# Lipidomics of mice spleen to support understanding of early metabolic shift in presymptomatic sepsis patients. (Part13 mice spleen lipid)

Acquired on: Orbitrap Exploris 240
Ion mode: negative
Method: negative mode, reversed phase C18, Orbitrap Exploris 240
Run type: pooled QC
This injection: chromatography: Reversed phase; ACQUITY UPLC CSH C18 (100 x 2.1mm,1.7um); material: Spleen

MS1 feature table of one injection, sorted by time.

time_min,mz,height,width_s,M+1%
10.55,256.568,4.9e5,10,-
10.55,1128.131,4.7e5,6,102
10.55,1044.175,4.6e5,7,95
10.55,1151.130,4.3e5,12,105
10.55,762.565,4.2e5,11,-
10.55,1039.229,3.4e5,6,83
10.56,299.043,1.1e6,8,-
10.56,964.484,1.0e6,12,49
10.56,730.178,4.5e5,9,74
10.56,201.071,4.4e5,8,-
10.56,1058.234,4.4e5,5,-
10.56,1145.085,4.3e5,32,-
10.56,1132.130,3.9e5,15,-
10.56,1038.229,3.0e5,12,-
10.56,256.809,2.8e5,6,-
10.57,834.526,2.6e6,11,-
10.57,803.197,7.0e5,12,-
10.57,317.072,5.2e5,6,-
10.57,836.532,4.9e5,11,-
10.57,824.497,4.8e5,13,-
10.57,1094.440,3.6e5,7,-
10.57,864.506,3.4e5,14,-
10.57,226.025,2.6e5,10,-
10.59,896.496,1.8e6,10,47
10.59,902.513,7.1e5,12,52
10.59,1034.246,6.5e5,9,-
10.59,225.032,4.9e5,10,-
10.59,1043.176,4.6e5,13,-
10.59,1081.175,4.4e5,25,-
10.59,935.111,2.7e5,10,-
10.60,951.144,7.2e5,12,84
10.60,1120.136,5.4e5,28,97
10.60,1079.170,5.0e5,12,-
10.60,256.318,4.3e5,10,-
10.60,957.120,4.1e5,10,-
10.60,880.520,4.0e5,8,-
10.60,850.501,3.7e5,6,82
10.61,1025.143,1.2e6,9,-
10.61,1164.122,4.9e5,25,101
10.61,805.195,4.7e5,12,-
10.62,1126.169,1.7e6,14,-
10.62,1028.171,1.5e6,10,63
10.62,835.529,1.1e6,12,-
10.62,505.051,3.1e5,8,-
10.63,1124.171,1.5e6,24,98
10.63,1177.160,3.1e5,5,-
10.64,953.232,3.2e5,19,-
10.64,593.122,3.1e5,25,-
10.65,742.539,1.2e6,15,56
10.65,801.126,4.6e5,10,79
10.65,1069.216,2.5e5,12,-
10.66,641.107,1.1e6,9,53
10.67,892.178,4.5e5,8,-
10.68,1100.214,1.3e6,25,-
10.68,1127.175,8.6e5,16,-
10.68,880.123,4.5e5,10,58
10.68,891.176,3.9e5,10,-
10.68,1175.169,3.5e5,13,91
10.69,792.553,2.3e6,11,-
10.69,943.184,3.5e5,8,71
10.69,949.165,2.7e5,10,75
10.70,1144.082,3.9e5,18,-
10.72,1128.176,5.3e5,17,-
10.72,1177.175,2.9e5,10,-
10.73,793.557,1.1e6,10,30
10.74,1011.201,1.8e6,10,95
10.74,875.145,1.6e6,10,82
10.74,803.104,1.2e6,10,70
10.74,1142.083,4.7e5,21,78
10.74,1004.167,2.7e5,10,94
10.75,840.612,3.5e5,13,53
10.75,1147.089,3.0e5,14,-
10.77,1003.167,4.0e5,9,-
10.77,1129.172,3.3e5,11,-
10.77,1001.171,3.0e5,9,90
10.80,1146.089,3.9e5,23,-
10.81,1138.064,3.5e5,9,86
10.81,1148.094,2.7e5,11,55
10.81,1136.064,2.5e5,9,113
10.93,988.046,4.6e5,9,60
10.93,986.049,4.0e5,9,-
10.95,977.153,5.1e5,9,78
10.95,801.126,3.8e5,13,76
10.96,764.581,2.0e6,14,47
10.96,743.139,1.2e6,12,69
10.98,998.076,4.3e5,8,49
10.98,996.077,3.6e5,9,100
10.98,987.049,3.3e5,9,-
10.98,990.044,2.9e5,9,-
10.99,1131.131,6.6e5,14,101
10.99,891.176,5.6e5,11,81
10.99,766.587,2.6e5,13,15
11.01,249.978,5.1e5,3,-
11.03,953.122,1.4e6,14,90
11.05,856.607,7.0e5,13,54
11.05,256.955,5.2e5,111,-
11.05,810.527,4.1e5,11,48
11.05,299.002,2.6e5,105,-
11.05,872.498,2.6e5,12,52
11.07,880.501,2.9e5,13,-
11.08,1071.167,2.4e6,11,98
11.08,818.531,4.6e5,11,-
11.08,1091.157,3.9e5,24,66
11.08,1065.135,3.2e5,24,-
11.09,1139.154,8.2e5,24,95
11.09,1061.138,4.6e5,23,90
11.10,493.242,3.3e5,37,30
11.10,842.529,3.1e5,10,47
11.11,1063.136,5.5e5,25,76
11.12,210.950,6.0e5,109,-
11.12,1088.159,5.7e5,27,-
11.12,1090.158,5.6e5,26,-
11.12,1143.156,3.2e5,23,-
11.14,221.025,5.3e5,25,-
11.14,231.932,3.8e5,3,-
11.14,1162.054,3.5e5,12,65
11.14,239.949,2.9e5,3,-
11.14,1209.059,2.6e5,13,-
11.15,341.049,2.4e5,108,-
11.18,983.205,5.5e5,11,94
11.19,1089.160,5.3e5,26,-
11.19,858.581,2.9e5,16,50
11.20,937.111,3.1e5,16,64
11.21,936.111,3.3e5,16,-
11.21,1206.061,2.7e5,22,97
11.22,935.111,3.1e5,14,-
11.23,1031.157,4.5e5,13,41
11.23,1196.031,4.2e5,13,89
11.23,1208.059,3.4e5,22,-
11.25,1198.030,6.1e5,14,80
11.25,1187.135,5.1e5,22,97
11.40,1071.169,1.4e6,12,94
11.43,776.557,8.3e5,27,50
11.44,980.152,8.6e5,11,49
11.45,976.019,3.9e5,11,82
11.46,977.153,2.3e6,11,78
11.47,986.048,2.0e6,11,80
11.47,980.016,4.5e5,11,57
11.47,1080.141,2.4e5,12,81
11.48,988.046,2.6e6,11,62
11.48,861.184,7.4e5,9,77
11.48,978.018,6.1e5,11,-
11.48,815.178,6.0e5,9,77
11.50,949.158,4.7e5,13,84
11.54,996.077,2.1e6,11,85
11.54,1006.105,1.2e6,3,77
11.54,249.978,1.0e6,3,-
11.54,235.926,9.1e5,3,-
11.54,1010.129,5.4e5,11,86
11.54,979.018,4.7e5,12,-
11.54,239.949,4.7e5,3,-
11.54,225.897,4.4e5,3,-
11.54,215.868,4.2e5,7,-
11.54,1020.158,4.0e5,3,-
11.54,231.932,2.9e5,3,-
11.54,217.866,2.6e5,39,-
11.60,753.563,2.6e5,13,-
11.62,840.612,4.0e5,15,-
11.64,752.559,6.0e5,13,-
11.64,894.156,3.1e5,13,-
11.72,1139.154,3.8e5,28,-
11.76,1063.137,2.9e5,26,74
11.79,700.528,1.1e6,14,45
11.83,205.840,3.5e5,97,-
11.83,793.558,3.0e5,12,31
11.84,207.837,3.6e5,98,-
11.85,1198.030,3.9e5,14,87
11.86,1028.160,1.8e6,20,55
11.86,792.554,6.4e5,12,-
11.86,1196.032,2.8e5,13,93
11.87,1187.136,2.8e5,18,102
11.89,768.554,1.1e6,12,51
11.89,778.575,3.0e5,15,-
11.92,1071.169,3.6e5,26,98
11.94,221.842,4.4e5,103,-
11.96,1232.198,4.1e5,11,-
11.96,1073.167,3.6e5,26,60
11.98,1140.155,3.7e5,27,96
11.99,1229.204,4.0e5,12,123
11.99,1161.218,2.9e5,12,116
11.99,1178.189,2.9e5,14,99
12.00,1116.213,6.3e5,11,88
12.00,1115.213,5.1e5,12,-
12.00,1153.188,3.2e5,10,-
12.00,1088.159,2.9e5,26,93
12.00,1233.192,2.8e5,12,63
12.01,880.501,4.1e5,12,57
12.01,1093.202,2.7e5,12,110
12.01,948.489,2.5e5,12,53
12.02,818.531,7.0e5,12,54
12.02,1171.217,3.4e5,14,94
12.02,949.164,2.5e5,14,74
12.02,1119.210,2.5e5,12,110
12.03,882.622,4.2e5,14,58
12.03,879.123,2.5e5,11,50
12.04,219.845,5.9e5,104,-
12.06,1058.225,8.1e5,12,86
12.06,1057.224,7.2e5,12,-
12.07,817.157,2.7e5,13,76
12.12,726.544,2.6e5,24,50
12.13,803.628,8.4e5,13,51
12.13,875.145,5.7e5,18,89
12.13,1006.169,4.1e5,12,-
12.14,965.195,2.2e6,14,-
12.14,1015.198,2.1e6,12,-
12.14,967.193,1.8e6,15,61
12.14,893.155,1.7e6,12,-
12.14,1138.064,9.5e5,13,-
12.14,1100.089,9.2e5,11,97
12.14,1103.087,7.5e5,12,69
12.14,1140.064,5.4e5,13,-
12.14,1110.122,4.2e5,14,83
12.14,897.153,3.3e5,12,-
12.14,805.103,2.5e5,12,-
12.16,1079.188,1.8e6,12,87
12.16,1003.170,1.7e6,11,64
12.16,1001.171,1.3e6,12,86
12.16,776.559,1.1e6,12,57
12.16,1099.180,3.1e5,7,-
12.16,1024.178,3.0e5,12,-
12.18,966.195,2.0e6,14,-
12.18,1028.182,1.5e6,7,98
12.18,1127.169,1.3e6,12,93
12.18,894.156,1.3e6,12,87
12.18,1102.088,1.1e6,11,-
12.18,1016.197,9.3e5,11,53
12.18,1090.060,4.5e5,10,107
12.18,1141.064,3.7e5,11,60
12.18,829.644,2.9e5,12,46
12.19,1092.059,7.3e5,11,87
12.19,1139.065,6.8e5,13,-
12.19,1136.065,6.2e5,13,94
12.19,953.121,5.4e5,19,93
12.19,803.104,3.9e5,12,76
12.19,1100.177,3.6e5,12,105
12.20,1128.040,3.6e5,11,72
12.20,1099.171,3.2e5,6,-
12.23,955.120,4.5e5,19,55
12.25,1029.165,1.0e6,3,-
12.26,806.591,1.9e6,14,50
12.27,1198.028,3.5e5,10,82
12.32,1161.218,5.9e5,11,98
12.32,1230.205,5.6e5,12,-
12.32,1165.214,2.6e5,12,58
12.33,1115.212,6.2e5,11,102
12.33,1153.187,4.5e5,12,76
12.34,1231.198,7.0e5,12,84
12.34,1242.076,4.2e5,12,80
12.34,1151.188,3.5e5,11,105
12.34,1179.206,2.9e5,9,93
12.35,1229.204,5.4e5,12,-
12.35,1118.211,4.0e5,12,62
12.35,1240.077,2.5e5,11,100
12.36,1252.104,3.1e5,11,82
12.55,1036.096,1.4e6,17,74
12.55,1034.097,9.5e5,18,83
12.55,1040.091,4.0e5,16,-
12.58,1044.126,2.4e6,17,86
12.58,1058.155,8.2e5,15,49
12.58,1039.093,6.8e5,16,-
12.59,1064.191,7.9e5,12,83
12.59,964.270,5.0e5,10,-
12.59,1007.235,4.9e5,14,-
12.59,1010.235,3.0e5,12,-
12.59,1131.131,2.8e5,12,103
12.59,1105.136,2.6e5,13,-
12.60,726.544,5.6e5,13,49
12.61,1063.136,4.5e5,12,-
12.61,1061.140,3.7e5,11,106
12.61,1086.132,2.8e5,16,-
12.62,752.559,9.4e5,13,55
12.62,833.610,8.9e5,27,26
12.62,963.269,5.3e5,10,-
12.62,1009.234,4.6e5,14,-
12.62,1008.236,4.4e5,13,-
12.62,965.267,3.6e5,10,-
12.62,1104.137,2.9e5,13,-
12.62,1088.149,2.7e5,14,93
12.62,1096.107,2.6e5,15,-
12.62,1086.214,2.5e5,10,-
12.63,923.646,3.2e5,14,63
12.65,1054.156,2.2e6,15,80
12.66,832.607,1.7e6,27,-
12.66,1085.133,2.7e5,13,-
12.75,1051.174,4.4e5,9,93
12.75,1062.066,3.8e5,8,77
12.77,1060.066,2.9e5,8,99
12.78,778.575,2.5e5,14,-
12.79,1018.196,2.7e5,12,-
12.83,1100.089,2.5e6,12,102
12.83,1090.060,2.3e6,11,95
12.83,1085.167,9.1e5,10,-
12.83,1105.083,8.4e5,12,-
12.83,1115.063,2.8e5,10,60
12.84,1005.169,2.1e6,13,54
12.84,1024.178,5.4e5,14,-
12.86,1106.087,3.9e5,16,47
12.86,1086.160,3.7e5,8,-
12.92,207.837,3.9e5,16,-
12.92,205.840,3.5e5,16,-
12.92,862.558,3.4e5,14,59
12.94,221.842,3.6e5,22,-
12.96,219.845,5.3e5,22,-
13.02,610.542,7.6e5,8,41
13.02,1058.225,5.7e5,12,103
13.02,1095.211,3.5e5,22,-
13.02,600.513,2.5e5,9,-
13.05,1057.224,6.1e5,12,-
13.05,1106.086,4.0e5,6,-
13.05,1115.135,2.7e5,23,-
13.06,1103.086,1.9e6,8,75
13.06,1084.164,1.8e6,8,-
13.06,1057.093,5.6e5,6,74
13.06,1055.091,4.6e5,8,-
13.06,908.638,2.5e5,8,69
13.07,1110.119,1.0e6,8,84
13.08,1127.172,3.5e5,14,112
13.08,1128.035,2.7e5,5,91
13.09,805.104,1.3e6,6,-
13.09,1162.052,7.8e5,6,68
13.09,1160.053,6.1e5,6,96
13.09,858.623,6.0e5,8,59
13.09,1150.021,5.3e5,6,111
13.09,1056.093,4.1e5,8,-
13.09,807.102,3.2e5,5,37
13.09,1116.138,3.2e5,24,72
13.09,1136.068,2.8e5,7,94
13.09,898.153,2.6e5,9,42
13.10,1063.137,2.5e6,6,78
13.10,1139.153,2.4e6,7,93
13.10,1142.148,1.8e6,8,72
13.10,1061.139,1.8e6,7,105
13.10,1088.151,1.1e6,5,82
13.10,1152.021,1.0e6,6,86
13.10,1037.195,4.6e5,8,95
13.10,1017.197,3.6e5,7,-
13.10,728.559,3.6e5,5,44
13.10,1092.152,3.3e5,5,44
13.10,1139.070,3.2e5,9,-
13.10,1242.072,2.5e5,6,94
13.10,921.150,2.5e5,6,82
13.12,718.539,3.7e5,6,51
13.12,1250.107,3.0e5,3,123
13.13,1232.196,8.4e5,5,72
13.13,1151.188,6.2e5,5,-
13.13,1099.196,4.6e5,3,-
13.13,1181.208,4.6e5,4,-
13.13,1218.142,3.8e5,4,-
13.13,1191.097,3.5e5,4,-
13.14,1236.145,1.7e6,8,107
13.14,1229.205,7.9e5,5,106
13.14,325.184,5.2e5,16,27
13.14,1097.209,4.6e5,7,-
13.14,1351.133,3.6e5,4,77
13.14,1273.119,2.5e5,4,-
13.16,683.172,8.0e5,3,51
13.16,1290.172,6.8e5,4,88
13.16,1212.158,5.7e5,3,-
13.16,1214.155,4.2e5,8,76
13.16,1211.157,4.1e5,3,-
13.16,1195.093,3.1e5,3,-
13.17,1180.125,1.8e6,8,100
13.17,1147.093,1.1e6,5,72
13.17,1189.158,1.1e6,3,-
13.17,1145.093,8.7e5,8,-
13.18,304.914,1.2e6,206,-
13.18,1191.162,8.7e5,3,-
13.18,776.560,6.9e5,4,-
13.19,1200.162,1.5e6,4,107
13.19,877.215,1.4e6,5,-
13.19,1133.249,1.3e6,5,-
13.19,275.072,9.2e5,3,-
13.19,1198.183,8.7e5,9,-
13.20,803.196,1.8e6,5,60
13.20,1235.144,1.8e6,7,-
13.20,981.117,1.6e6,5,79
13.20,1134.250,1.5e6,4,111
13.20,878.215,1.3e6,4,-
13.20,879.213,1.3e6,5,-
13.20,274.822,1.0e6,5,-
13.20,1197.156,9.9e5,5,-
13.20,275.322,9.6e5,3,-
13.20,1113.247,8.6e5,3,-
13.20,891.176,7.8e5,8,-
13.20,1112.247,7.0e5,3,-
13.21,1164.216,1.9e6,3,67
13.21,201.071,1.3e6,5,-
13.21,800.625,1.3e6,4,-
13.21,1044.180,1.0e6,6,-
13.21,1043.180,9.8e5,6,-
13.21,1098.204,9.7e5,5,-
13.21,1227.152,8.4e5,5,-
13.21,1196.160,8.2e5,4,-
13.21,1214.250,5.9e5,6,-
13.21,227.493,5.6e5,4,-
13.22,807.102,1.6e6,3,-
13.22,922.150,1.1e6,3,-
13.22,984.116,1.0e6,5,-
13.23,1173.234,1.6e6,10,60
13.23,1183.122,1.1e6,5,40
